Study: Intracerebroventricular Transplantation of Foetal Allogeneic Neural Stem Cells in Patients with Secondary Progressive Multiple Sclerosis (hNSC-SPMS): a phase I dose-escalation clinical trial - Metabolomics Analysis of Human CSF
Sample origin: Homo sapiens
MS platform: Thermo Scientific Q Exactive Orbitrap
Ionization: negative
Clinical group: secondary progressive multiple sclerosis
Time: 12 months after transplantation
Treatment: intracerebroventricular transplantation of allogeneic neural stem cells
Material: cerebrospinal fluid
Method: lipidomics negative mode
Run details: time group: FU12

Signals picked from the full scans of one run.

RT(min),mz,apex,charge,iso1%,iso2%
1.59,179.0558,9.1e3,-,-,-
1.59,197.1174,9.0e3,-,-,-
1.59,318.9947,8.5e3,-,-,-
1.59,173.0922,8.2e3,-,-,-
1.59,269.0132,1.9e4,-,-,-
1.59,238.1557,1.9e4,-,-,-
1.59,335.9752,1.1e4,-,-,-
1.59,237.1437,7.6e3,-,-,-
1.59,189.1240,7.3e3,-,-,-
1.60,671.0998,9.5e3,-,-,-
1.61,523.0811,1.4e4,-,-,-
1.61,231.1430,1.0e4,-,-,-
1.61,292.1668,9.7e3,-,-,-
1.61,222.1330,8.5e3,-,-,-
1.62,238.6774,1.2e4,-,-,-
1.62,228.9658,1.1e4,-,-,-
1.62,184.1166,1.0e4,-,-,-
1.62,139.0501,8.2e3,-,-,-
1.63,746.1375,9.5e3,-,-,-
1.63,134.0459,9.1e3,-,-,-
1.63,143.0814,9.0e3,-,-,-
1.63,294.1825,8.6e3,-,-,-
1.63,320.1978,7.4e3,-,-,-
1.63,185.1287,7.4e3,-,-,-
1.63,229.1438,9.6e3,-,-,-
1.63,313.1775,8.2e3,-,-,-
1.63,187.1332,8.2e3,-,-,-
1.63,142.0498,7.7e3,-,-,-
1.65,307.1916,4.4e4,1,21,-
1.65,218.0933,1.1e4,-,-,-
1.65,197.1540,1.1e4,-,-,-
1.65,174.9538,8.2e3,-,-,-
1.66,345.0685,1.1e4,-,-,-
1.66,138.0742,9.1e3,-,-,-
1.66,215.1285,8.3e3,-,-,-
1.66,211.1700,8.1e3,-,-,-
1.67,376.0246,1.6e4,-,-,-
1.67,212.1402,1.2e4,-,-,-
1.67,247.1448,1.0e4,-,-,-
1.67,301.1769,9.7e3,-,-,-
1.67,270.2522,8.8e3,-,-,-
1.67,217.0981,8.2e3,-,-,-
1.67,135.0466,4.5e4,-,-,-
1.67,160.0969,1.1e4,-,-,-
1.67,176.9801,1.1e4,-,-,-
1.67,379.0036,1.1e4,-,-,-
1.67,376.0419,1.1e4,-,-,-
1.67,191.1070,9.6e3,-,-,-
1.67,282.1464,9.1e3,-,-,-
1.67,178.0612,7.8e3,-,-,-
1.68,316.0572,7.4e4,-,-,-
1.68,317.0714,6.4e4,-,-,-
1.68,332.0520,6.3e4,-,-,-
1.68,173.0243,4.9e4,-,-,-
1.68,333.0490,4.0e4,-,-,-
1.68,241.0025,1.9e4,-,-,-
1.68,430.0174,1.4e4,-,-,-
1.68,238.1197,1.2e4,-,-,-
1.68,253.1196,9.4e3,-,-,-
1.68,213.1131,8.3e3,-,-,-
1.68,238.9565,8.0e3,-,-,-
1.69,395.0689,8.1e4,1,42,27
1.69,301.0406,5.6e4,-,-,-
1.69,317.0795,2.1e4,-,-,-
1.69,231.1346,1.8e4,-,-,-
1.69,351.0519,1.8e4,-,-,-
1.69,281.0158,1.5e4,-,-,-
1.69,268.1666,1.4e4,-,-,-
1.69,302.0056,1.4e4,-,-,-
1.69,477.0719,1.3e4,-,-,-
1.69,214.0980,1.1e4,-,-,-
1.69,158.8576,1.1e4,-,-,-
1.69,254.1508,1.1e4,-,-,-
1.69,225.1494,1.1e4,-,-,-
1.69,134.0347,1.1e4,-,-,-
1.69,202.1441,8.2e3,-,-,-
1.69,135.0470,5.3e4,-,-,-
1.69,367.2128,2.2e4,-,-,-
1.69,312.4981,1.8e4,-,-,-
1.69,296.5111,1.7e4,-,-,-
1.69,171.0767,9.0e3,-,-,-
1.70,297.5811,2.1e4,-,-,-
1.70,292.1670,1.2e4,-,-,-
1.70,276.1715,1.1e4,-,-,-
1.70,226.1559,1.0e4,-,-,-
1.70,271.1665,9.3e3,-,-,-
1.70,169.0609,8.9e3,-,-,-
1.70,270.1541,8.3e3,-,-,-
1.71,248.0795,1.8e4,-,-,-
1.71,225.1854,1.2e4,-,-,-
1.71,524.1356,1.1e4,-,-,-
1.71,156.9799,1.0e4,-,-,-
1.71,126.9999,7.6e3,-,-,-
1.71,237.0437,2.1e4,-,-,-
1.71,216.1138,1.7e4,-,-,-
1.71,189.0066,1.7e4,-,-,-
1.71,157.0608,1.5e4,-,-,-
1.71,237.9923,1.2e4,-,-,-
1.71,279.1638,1.1e4,-,-,-
1.71,149.0597,1.0e4,-,-,-
1.71,146.0811,8.8e3,-,-,-
1.72,459.2027,7.9e4,1,26,-
1.72,233.1545,6.1e4,-,-,-
1.72,201.0613,3.2e4,-,-,-
1.72,136.0504,1.2e4,-,-,-
1.72,432.1238,1.0e4,-,-,-
1.73,526.2525,2.5e4,-,-,-
1.73,449.1736,2.0e4,-,-,-
1.73,344.9990,1.9e4,-,-,-
1.73,353.2002,1.3e4,-,-,-
1.73,197.1175,1.0e4,-,-,-
1.73,273.1360,9.8e3,-,-,-
1.73,143.9902,8.0e3,-,-,-
1.73,583.2570,1.6e4,-,-,-
1.73,237.1358,1.0e4,-,-,-
1.73,286.2029,8.7e3,-,-,-
1.74,476.2267,1.9e4,-,-,-
1.74,194.0816,1.3e4,-,-,-
1.74,179.1181,9.8e3,-,-,-
1.74,179.0704,9.2e3,-,-,-
1.75,395.2439,4.8e4,1,30,-
1.75,387.0973,1.2e4,-,-,-
1.75,218.1294,1.1e4,-,-,-
1.75,229.1439,1.0e4,-,-,-
1.75,287.9943,1.0e4,-,-,-
1.76,344.0389,2.5e4,-,-,-
1.76,169.0160,1.8e4,-,-,-
1.76,416.0196,1.7e4,-,-,-
1.76,174.9538,1.1e4,-,-,-
1.76,257.1756,9.6e3,-,-,-
1.76,239.4450,5.7e4,-,-,-
1.76,286.0643,4.8e4,-,-,-
1.76,287.0621,4.2e4,-,-,-
1.76,177.0774,3.8e4,-,-,-
1.76,299.6207,2.5e4,-,-,-
1.76,144.1018,1.9e4,-,-,-
1.76,210.0296,1.4e4,-,-,-
1.76,321.0625,1.3e4,-,-,-
1.76,186.1573,8.8e3,-,-,-
1.77,267.1353,1.6e4,-,-,-
1.77,315.0215,1.4e4,-,-,-
1.77,270.2521,1.4e4,-,-,-
1.77,240.1355,1.2e4,-,-,-
1.77,235.1089,1.1e4,-,-,-
1.77,282.1826,1.0e4,-,-,-
1.77,218.9987,8.6e3,-,-,-
1.78,209.0666,5.0e4,-,-,-
1.78,238.6716,4.5e4,-,-,-
1.78,168.0187,3.1e4,-,-,-
1.78,152.9670,1.6e4,-,-,-
1.78,243.0601,1.6e4,-,-,-
1.78,367.0555,1.0e4,-,-,-
1.78,248.0797,1.0e4,-,-,-
1.78,187.1332,9.8e3,-,-,-
1.78,134.0459,9.6e3,-,-,-
1.78,297.1820,8.3e3,-,-,-
1.78,191.1281,8.2e3,-,-,-
1.79,376.0248,1.5e4,-,-,-
1.79,178.0866,1.2e4,-,-,-
1.79,281.1067,9.8e3,-,-,-
1.79,285.1823,7.8e3,-,-,-
1.80,498.0935,1.5e4,-,-,-
1.80,134.0599,1.1e4,-,-,-
1.80,236.1042,1.1e4,-,-,-
1.80,247.1448,9.9e3,-,-,-
1.80,339.1925,8.1e3,-,-,-
1.80,421.2265,3.2e4,-,-,-
1.80,168.0224,8.3e3,-,-,-
1.81,227.0287,1.3e4,-,-,-
1.81,142.0191,1.1e4,-,-,-
1.81,524.1120,8.4e3,-,-,-
1.82,234.0955,1.1e4,-,-,-
1.82,301.1670,1.1e4,-,-,-
1.82,214.0981,8.9e3,-,-,-
1.82,719.3441,8.6e3,-,-,-
1.82,389.2909,8.1e3,-,-,-
1.82,377.0039,9.1e4,1,29,-
1.82,451.0405,1.4e4,-,-,-
1.82,272.1409,1.1e4,-,-,-
1.82,179.0558,1.1e4,-,-,-
1.82,320.1980,1.0e4,-,-,-
1.82,261.1455,9.8e3,-,-,-
1.82,262.2026,9.2e3,-,-,-
1.82,146.0811,8.9e3,-,-,-
1.82,335.9751,8.8e3,-,-,-
1.83,293.1799,4.4e4,-,-,-
1.83,139.0501,1.1e4,-,-,-
1.84,223.1198,1.6e4,-,-,-
1.84,445.1997,1.2e4,-,-,-
1.84,144.0556,1.0e4,-,-,-
1.84,136.0504,8.5e3,-,-,-
1.84,190.0867,7.7e3,-,-,-
1.84,375.0604,1.3e4,-,-,-
1.84,238.1446,1.2e4,-,-,-
1.84,146.0236,9.2e3,-,-,-
1.85,266.1513,2.6e4,-,-,-
1.85,225.1603,2.0e4,-,-,-
1.85,294.1826,1.8e4,-,-,-
1.85,231.1431,1.2e4,-,-,-
1.86,327.1805,1.9e4,-,-,-
1.86,429.3008,1.9e4,-,-,-
1.86,276.1715,8.8e3,-,-,-
1.86,171.0766,8.5e3,-,-,-
1.86,271.2281,2.9e4,-,-,-
1.86,250.1448,2.0e4,-,-,-
1.86,135.0441,1.3e4,-,-,-
1.86,524.1355,1.2e4,-,-,-
1.86,360.0168,1.1e4,-,-,-
1.86,247.1448,9.7e3,-,-,-
1.86,171.0663,9.6e3,-,-,-
1.86,140.0818,9.6e3,-,-,-
1.86,159.0554,9.0e3,-,-,-
1.86,270.2523,7.2e3,-,-,-
1.87,327.1926,1.5e4,-,-,-
1.87,178.0865,1.2e4,-,-,-
1.87,198.0765,1.0e4,-,-,-
1.87,218.1294,1.0e4,-,-,-
1.87,179.0705,9.4e3,-,-,-
1.88,302.0054,2.5e4,-,-,-
1.88,241.1193,1.5e4,-,-,-
1.88,191.1183,1.1e4,-,-,-
1.88,519.1032,1.0e4,-,-,-
1.88,156.9799,9.8e3,-,-,-
1.88,298.1771,8.7e3,-,-,-
1.88,169.0860,8.7e3,-,-,-
1.88,228.9658,2.0e4,-,-,-
1.88,303.0028,1.6e4,-,-,-
1.88,509.1186,1.4e4,-,-,-
1.88,243.1350,1.1e4,-,-,-
1.88,232.1554,8.9e3,-,-,-
1.88,298.2473,8.8e3,-,-,-
1.89,281.0156,1.6e4,-,-,-
1.89,305.2160,1.4e4,-,-,-
1.89,489.2494,1.3e4,-,-,-
1.89,197.1540,1.2e4,-,-,-
1.89,345.0684,9.3e3,-,-,-
1.90,277.1842,7.3e4,1,20,-
1.90,349.0554,3.6e4,-,-,-
1.90,186.1574,1.1e4,-,-,-
1.90,284.9912,1.1e4,-,-,-
1.90,223.1083,2.0e4,-,-,-
1.90,299.1495,1.1e4,-,-,-
1.90,426.0539,1.1e4,-,-,-
1.90,282.1826,1.1e4,-,-,-
1.91,374.0997,1.8e4,-,-,-
1.91,243.0356,9.5e3,-,-,-
1.91,189.0774,9.4e3,-,-,-
1.91,160.9345,8.8e3,-,-,-
1.91,253.1197,7.6e3,-,-,-
1.92,499.0721,1.5e4,-,-,-
1.92,306.1822,1.0e4,-,-,-
1.92,350.0553,1.0e4,-,-,-
1.92,159.0555,9.4e3,-,-,-
1.92,283.9946,9.3e3,-,-,-
1.92,425.0402,8.9e3,-,-,-
1.92,157.7896,8.0e3,-,-,-
1.92,172.1415,7.8e3,-,-,-
1.92,376.9877,1.4e4,-,-,-
1.92,218.9987,1.1e4,-,-,-
1.93,351.0519,2.0e4,-,-,-
1.93,498.0929,1.6e4,-,-,-
1.93,129.0544,1.0e4,-,-,-
1.93,184.0094,8.5e3,-,-,-
1.94,307.1916,8.0e4,1,19,-
1.94,499.0903,2.0e4,-,-,-
1.95,432.3046,1.4e4,-,-,-
1.95,261.1453,1.1e4,-,-,-
1.95,160.0969,9.1e3,-,-,-
1.95,285.0267,8.4e3,-,-,-
1.96,436.9702,8.2e3,-,-,-
1.96,309.1745,3.7e4,-,-,-
1.96,313.1761,1.2e4,-,-,-
1.97,340.2037,4.4e4,-,-,-
1.97,391.0196,3.1e4,-,-,-
1.97,279.1638,1.7e4,-,-,-
1.97,466.1114,1.6e4,-,-,-
1.97,237.9927,1.4e4,-,-,-
1.98,239.0231,3.4e4,-,-,-
1.98,213.0252,1.9e4,-,-,-
1.98,171.0191,1.6e4,-,-,-
1.98,469.0876,1.1e5,-,-,-
1.98,210.0659,8.5e4,-,-,-
1.98,387.0973,8.4e4,-,-,-
1.98,247.0312,6.4e4,-,-,-
1.98,164.8208,5.9e4,-,-,-
1.98,470.0884,5.5e4,-,-,-
1.98,223.3754,5.2e4,-,-,-
1.98,358.0141,4.8e4,-,-,-
1.98,169.0336,4.3e4,-,-,-
1.98,147.0293,3.8e4,-,-,-
1.98,133.9847,3.4e4,-,-,-
1.98,264.9834,2.6e4,-,-,-
1.98,168.0188,2.3e4,-,-,-
1.98,151.9873,2.3e4,-,-,-
1.98,164.0707,2.2e4,-,-,-
1.98,214.1889,1.5e4,-,-,-
1.98,210.1326,1.2e4,-,-,-
1.99,448.0640,9.6e4,-,-,-
1.99,152.9671,8.6e4,-,-,-
1.99,301.0406,8.3e4,-,-,-
1.99,247.0439,8.0e4,-,-,-
1.99,396.0695,7.1e4,-,-,-
1.99,193.0351,3.7e4,-,-,-
1.99,296.5160,3.6e4,-,-,-
1.99,301.0473,2.9e4,-,-,-
1.99,221.1543,2.8e4,-,-,-
1.99,280.9821,2.6e4,-,-,-
1.99,345.0681,2.1e4,-,-,-
1.99,527.0203,2.0e4,-,-,-
1.99,253.0752,1.8e4,-,-,-
1.99,310.1776,1.7e4,-,-,-
1.99,140.0818,1.7e4,-,-,-
1.99,226.1195,1.6e4,-,-,-
1.99,272.1504,1.5e4,-,-,-
1.99,341.0729,1.3e4,-,-,-
2.00,159.9448,1.1e5,-,-,-
2.00,319.0332,1.0e5,-,-,-
2.00,226.9865,1.0e5,-,-,-
2.00,304.9646,8.6e4,-,-,-
2.00,509.0098,8.1e4,-,-,-
2.00,179.9042,7.7e4,-,-,-
2.00,173.0242,7.5e4,-,-,-
2.00,471.0649,7.3e4,1,40,-
2.00,457.0641,6.8e4,-,-,-
2.00,433.0121,6.7e4,1,34,-
2.00,244.9973,6.1e4,-,-,-
2.00,397.0661,5.9e4,-,-,-
2.00,312.4972,5.8e4,-,-,-
2.00,419.0504,5.4e4,-,-,-
2.00,208.9754,5.0e4,-,-,-
2.00,595.1009,4.9e4,-,-,-
2.00,507.1389,4.7e4,-,-,-
2.00,296.5099,4.5e4,-,-,-
2.00,228.9659,4.4e4,-,-,-
2.00,137.0264,4.3e4,-,-,-
2.00,281.0159,3.6e4,-,-,-
2.00,232.9243,3.5e4,-,-,-
2.00,596.1021,3.4e4,1,57,-
2.00,222.6786,3.3e4,-,-,-
2.00,302.0229,3.2e4,-,-,-
2.00,430.0173,3.0e4,-,-,-
2.00,361.0810,2.2e4,-,-,-
2.00,158.8578,2.1e4,-,-,-
2.00,178.5023,1.8e4,-,-,-
2.00,430.0478,1.7e4,-,-,-
2.00,450.0612,1.5e4,-,-,-
2.00,208.0973,1.4e4,-,-,-
2.00,215.0928,1.3e4,-,-,-
2.01,388.2703,1.0e5,-,-,-
2.01,313.6580,7.8e4,-,-,-
2.01,297.5827,6.9e4,-,-,-
2.01,509.0642,4.0e4,-,-,-
2.01,367.2125,3.5e4,-,-,-
2.01,154.9463,3.2e4,-,-,-
2.01,493.1241,2.9e4,-,-,-
2.01,746.1382,2.7e4,-,-,-
2.01,198.1242,2.7e4,-,-,-
2.01,343.0521,2.4e4,-,-,-
2.01,353.2007,2.3e4,-,-,-
2.01,288.1818,1.9e4,-,-,-
2.01,226.1081,1.9e4,-,-,-
2.01,223.1198,1.6e4,-,-,-
2.01,193.1087,1.6e4,-,-,-
2.01,179.1181,1.4e4,-,-,-
2.01,239.2013,1.4e4,-,-,-
2.02,388.2832,6.7e4,-,-,-
2.02,434.0668,6.2e4,-,-,-
2.02,312.5060,3.8e4,-,-,-
2.02,479.1084,3.8e4,-,-,-
2.02,222.6829,2.7e4,-,-,-
2.02,434.3200,2.4e4,-,-,-
2.02,229.1090,1.5e4,-,-,-
2.02,142.0190,1.1e4,-,-,-
2.03,351.0523,1.7e4,-,-,-
2.03,375.1810,1.5e4,-,-,-
2.04,158.0812,2.6e4,-,-,-
2.04,519.1040,1.5e4,-,-,-
2.04,136.0504,1.3e4,-,-,-
2.04,206.1627,3.4e4,-,-,-
2.04,329.0215,1.9e4,-,-,-
2.04,182.1179,1.7e4,-,-,-
2.04,261.1454,1.6e4,-,-,-
2.04,238.9897,1.6e4,-,-,-
2.04,275.1514,1.5e4,-,-,-
2.04,269.0131,1.3e4,-,-,-
2.04,252.1353,1.3e4,-,-,-
2.05,291.2004,6.4e4,-,-,-
2.05,209.0927,2.0e4,-,-,-
2.05,169.0861,1.6e4,-,-,-
2.05,195.0769,1.4e4,-,-,-
2.05,191.0931,1.3e4,-,-,-
2.05,298.2468,1.2e4,-,-,-
2.05,233.1544,1.0e5,1,19,-
2.05,377.9861,1.3e4,-,-,-
2.05,145.0760,1.2e4,-,-,-
2.06,247.1703,2.1e4,-,-,-
2.06,283.2282,1.6e4,-,-,-
2.06,509.1186,1.2e4,-,-,-
2.06,151.9873,1.2e4,-,-,-
2.06,264.1717,1.1e4,-,-,-
